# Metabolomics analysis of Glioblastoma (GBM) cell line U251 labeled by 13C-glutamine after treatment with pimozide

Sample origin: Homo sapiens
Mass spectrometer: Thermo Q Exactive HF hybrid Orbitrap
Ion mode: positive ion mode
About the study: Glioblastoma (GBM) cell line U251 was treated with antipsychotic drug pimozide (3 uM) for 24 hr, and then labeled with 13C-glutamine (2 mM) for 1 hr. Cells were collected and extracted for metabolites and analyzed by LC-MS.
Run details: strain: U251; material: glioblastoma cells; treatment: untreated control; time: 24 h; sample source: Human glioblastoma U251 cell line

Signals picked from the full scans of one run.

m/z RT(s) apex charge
236.112 919 2.3e7 1
159.065 919 7.4e6 1
235.154 935 1.3e6 -
214.122 955 8.9e6 1
218.121 955 1.7e6 1
238.141 958 4.8e6 1
198.149 958 4.7e6 1
216.159 958 3.7e6 1
339.227 959 2.9e6 1
361.209 959 2.1e6 1
171.149 962 5.0e6 1
214.122 975 5.4e6 1
776.415 978 1.7e6 2
228.138 988 1.3e6 -
252.157 997 5.5e6 1
230.175 997 4.3e6 1
212.164 997 3.8e6 1
158.190 1001 4.0e6 1
232.136 1003 2.0e6 1
231.133 1004 2.5e6 -
347.229 1006 1.3e6 1
325.248 1006 1.3e6 1
258.169 1007 1.7e6 1
109.101 1020 2.1e6 1
198.185 1028 1.3e6 1
244.190 1028 4.8e7 1
226.180 1028 3.4e7 1
266.172 1028 2.5e7 1
282.146 1028 1.4e6 1
509.355 1028 1.3e6 1
195.138 1030 3.5e6 1
213.148 1030 2.2e6 1
230.175 1030 5.1e6 1
211.132 1039 1.6e6 1
246.152 1042 4.4e6 1
264.232 1051 4.1e6 1
261.109 1057 2.9e6 1
123.080 1058 4.1e6 1
239.164 1059 6.5e6 1
302.195 1060 1.4e6 1
